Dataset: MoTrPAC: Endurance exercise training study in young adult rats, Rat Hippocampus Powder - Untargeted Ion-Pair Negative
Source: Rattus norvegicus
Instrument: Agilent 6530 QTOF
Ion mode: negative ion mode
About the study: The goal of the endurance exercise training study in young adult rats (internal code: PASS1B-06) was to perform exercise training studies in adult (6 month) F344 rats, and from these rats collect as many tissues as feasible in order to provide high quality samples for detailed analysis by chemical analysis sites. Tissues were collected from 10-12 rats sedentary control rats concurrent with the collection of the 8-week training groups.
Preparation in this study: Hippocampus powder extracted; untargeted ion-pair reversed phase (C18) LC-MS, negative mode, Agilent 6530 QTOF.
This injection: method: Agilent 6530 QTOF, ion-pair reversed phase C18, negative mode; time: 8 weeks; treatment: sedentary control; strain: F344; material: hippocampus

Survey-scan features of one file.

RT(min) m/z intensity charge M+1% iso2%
14.80 613.277 1.2e3 - - -
14.80 1137.421 1.2e3 - - -
14.82 701.235 3.6e3 - - -
14.84 411.134 3.4e3 - - -
14.84 557.384 3.1e3 1 54 -
14.84 658.369 3.0e3 - - -
14.84 557.340 2.8e3 - - -
14.84 489.154 2.8e3 - - -
14.84 533.247 2.2e3 - - -
14.84 592.256 1.6e3 - - -
14.84 576.333 1.5e3 - - -
14.84 727.537 1.4e3 - - -
14.84 981.946 1.3e3 - - -
14.84 632.233 1.2e3 - - -
14.84 1037.944 1.1e3 - - -
14.84 574.128 9.5e2 - - -
14.85 411.166 4.3e3 - - -
14.85 494.297 3.4e3 - - -
14.85 582.282 3.1e3 - - -
14.85 591.392 2.9e3 - - -
14.85 666.097 1.8e3 - - -
14.85 497.316 1.8e3 - - -
14.85 413.327 9.9e2 - - -
14.87 571.289 3.5e3 - - -
14.89 834.986 4.1e3 1 31 -
14.89 552.289 3.1e3 1 43 -
14.89 1004.928 2.5e3 1 44 -
14.89 673.307 2.2e3 1 55 -
14.89 667.574 2.0e3 - - -
14.89 1089.907 1.9e3 - - -
14.89 492.128 1.7e3 - - -
14.89 586.280 1.4e3 - - -
14.89 468.252 1.4e3 - - -
14.89 577.099 1.4e3 - - -
14.89 491.285 1.4e3 - - -
14.89 1013.190 1.3e3 - - -
14.89 1098.163 1.2e3 - - -
14.89 386.997 1.1e3 - - -
14.89 328.166 1.1e3 - - -
14.89 848.389 1.1e3 - - -
14.89 818.436 1.0e3 - - -
14.90 843.250 1.9e3 1 50 -
14.90 758.279 1.8e3 1 57 -
14.90 1174.873 1.6e3 - - -
14.90 558.254 1.4e3 - - -
14.90 852.523 1.2e3 - - -
14.90 486.839 1.1e3 - - -
14.90 1039.957 1.1e3 - - -
14.92 750.016 4.2e3 1 32 -
14.92 872.386 3.8e3 1 62 25
14.92 957.358 2.9e3 1 54 -
14.92 949.094 2.8e3 1 55 -
14.92 1042.329 2.5e3 - - -
14.92 570.286 2.5e3 - - -
14.92 470.227 2.3e3 1 39 -
14.92 994.277 2.0e3 - - -
14.92 773.207 1.8e3 - - -
14.92 1127.299 1.5e3 1 53 -
14.92 435.178 1.5e3 - - -
14.92 471.968 1.4e3 - - -
14.92 553.965 1.2e3 - - -
14.92 571.149 1.1e3 - - -
14.92 1002.247 1.1e3 - - -
14.92 878.434 9.4e2 - - -
14.94 864.123 4.4e3 1 44 -
14.94 1049.484 3.9e3 1 61 -
14.94 688.234 3.3e3 1 43 -
14.94 892.449 3.0e3 1 54 -
14.94 1034.066 2.9e3 1 40 -
14.94 691.208 2.8e3 1 53 -
14.94 1119.037 2.7e3 1 47 -
14.94 1071.463 2.6e3 1 64 -
14.94 711.272 2.3e3 - - -
14.94 708.296 2.1e3 - - -
14.94 1156.435 1.7e3 - - -
14.94 969.157 1.7e3 - - -
14.94 303.210 1.5e3 - - -
14.94 977.422 1.5e3 1 68 -
14.94 412.131 1.4e3 - - -
14.94 545.240 1.3e3 - - -
14.94 1176.500 1.2e3 - - -
14.95 714.244 4.1e3 1 35 -
14.95 1025.486 3.0e3 1 46 -
14.95 826.408 2.4e3 1 50 -
14.95 799.216 2.3e3 - - -
14.95 1091.529 2.3e3 1 78 -
14.95 383.263 2.2e3 - - -
14.95 446.254 2.1e3 - - -
14.95 1047.467 1.6e3 1 73 -
14.95 1054.128 1.4e3 - - -
14.95 667.210 1.3e3 - - -
14.95 933.357 1.2e3 - - -
14.95 1132.438 1.1e3 - - -
14.95 1139.097 9.9e2 - - -
14.97 868.455 3.2e3 1 55 -
14.97 1044.533 3.0e3 - - -
14.97 840.125 2.6e3 1 46 -
14.97 1152.500 2.3e3 1 64 -
14.97 143.981 2.0e3 - - -
14.97 884.186 1.8e3 1 53 -
